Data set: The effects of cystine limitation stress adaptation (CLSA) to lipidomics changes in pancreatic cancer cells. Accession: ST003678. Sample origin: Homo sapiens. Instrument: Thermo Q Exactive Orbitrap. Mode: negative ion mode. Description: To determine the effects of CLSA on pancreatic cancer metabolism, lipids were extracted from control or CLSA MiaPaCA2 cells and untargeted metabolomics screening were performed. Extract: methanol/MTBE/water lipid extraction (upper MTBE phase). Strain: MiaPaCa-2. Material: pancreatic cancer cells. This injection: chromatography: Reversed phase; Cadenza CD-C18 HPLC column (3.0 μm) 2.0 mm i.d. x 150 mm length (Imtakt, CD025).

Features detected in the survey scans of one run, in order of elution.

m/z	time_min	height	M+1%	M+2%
359.2960	12.52	3.3e5	-	-
405.3015	12.52	1.2e5	-	-
462.3263	12.52	1.1e5	-	-
355.2859	12.52	8.4e4	-	-
429.1386	12.52	8.0e4	-	-
422.1672	12.52	7.0e4	-	-
447.1505	12.52	6.5e4	-	-
327.1086	12.52	5.3e4	-	-
495.2450	12.52	5.3e4	-	-
389.2703	12.56	4.4e5	-	-
580.3997	12.56	3.7e5	32	-
461.1660	12.56	6.4e4	-	-
575.2720	12.56	6.4e4	-	-
531.2069	12.56	5.8e4	-	-
379.1979	12.56	5.4e4	-	-
400.9099	12.60	7.5e4	-	-
335.0140	12.64	5.0e4	-	-
561.2190	12.67	6.7e4	-	-
341.1611	12.67	5.2e4	-	-
444.9733	12.67	4.9e4	-	-
250.1450	12.72	8.8e4	-	-
401.1071	12.72	7.8e4	-	-
443.1546	12.72	7.4e4	-	-
378.9187	12.72	6.9e4	-	-
450.1983	12.72	6.0e4	-	-
445.1335	12.72	5.5e4	-	-
189.9323	12.76	5.7e4	-	-
411.3484	12.76	5.1e4	-	-
447.0276	12.76	4.9e4	-	-
227.1657	12.76	4.7e4	-	-
368.9996	12.79	5.6e4	-	-
401.9261	12.81	5.3e4	-	-
518.3618	12.86	1.4e5	-	-
503.1753	12.86	9.0e4	-	-
564.3454	12.88	2.4e5	-	-
451.3104	12.88	9.4e4	-	-
491.2501	12.88	5.8e4	-	-
358.9953	12.88	5.0e4	-	-
363.1302	12.92	7.6e4	-	-
322.1146	12.92	5.0e4	-	-
306.1279	12.92	4.9e4	-	-
473.1653	12.92	4.9e4	-	-
206.9735	12.95	1.3e5	-	-
582.4152	12.95	1.1e5	-	-
369.3378	12.95	7.6e4	-	-
517.1911	12.95	7.5e4	-	-
371.0966	12.95	6.9e4	-	-
159.0083	12.95	5.4e4	-	-
332.1437	12.95	5.4e4	-	-
577.2513	12.95	5.0e4	-	-
472.3470	12.99	1.8e5	-	-
263.0772	12.99	7.6e4	-	-
523.2399	12.99	6.8e4	-	-
591.2666	12.99	6.1e4	-	-
150.0569	12.99	6.0e4	-	-
383.0151	12.99	6.0e4	-	-
221.0671	12.99	6.0e4	-	-
277.1448	12.99	5.6e4	-	-
233.0670	12.99	5.5e4	-	-
560.3349	13.02	3.8e5	30	-
628.3237	13.02	2.0e5	-	-
696.3123	13.02	1.1e5	-	-
277.0929	13.02	8.4e4	-	-
327.2544	13.02	5.6e4	-	-
487.1807	13.07	9.0e4	-	-
153.0566	13.07	7.5e4	-	-
501.0361	13.10	5.4e4	-	-
385.1873	13.10	5.1e4	-	-
258.1063	13.10	5.0e4	-	-
545.2601	13.10	4.9e4	-	-
423.3274	13.13	7.8e4	-	-
447.1497	13.13	6.3e4	-	-
186.1142	13.13	5.4e4	-	-
371.1349	13.13	5.2e4	-	-
153.1042	13.13	4.9e4	-	-
241.9965	13.13	4.7e4	-	-
362.1545	13.18	7.0e4	-	-
545.2223	13.18	6.8e4	-	-
371.0152	13.18	5.9e4	-	-
195.0669	13.18	5.0e4	-	-
809.5429	13.22	1.1e5	-	-
487.0204	13.22	5.4e4	-	-
323.1351	13.22	5.3e4	-	-
401.9260	13.22	4.8e4	-	-
792.5446	13.26	3.0e5	38	-
834.5548	13.26	1.6e5	-	-
144.9244	13.31	3.8e5	-	-
197.9638	13.31	1.0e5	-	-
537.3350	13.31	7.4e4	-	-
202.0809	13.31	6.8e4	-	-
269.1758	13.31	5.6e4	-	-
639.2381	13.35	2.3e5	-	-
494.3618	13.35	1.2e5	-	-
319.0027	13.35	5.4e4	-	-
207.9318	13.35	4.9e4	-	-
471.1863	13.35	4.8e4	-	-
145.9245	13.35	4.7e4	-	-
156.9818	13.40	7.3e4	-	-
419.2289	13.40	5.2e4	-	-
355.2859	13.45	3.9e5	-	-
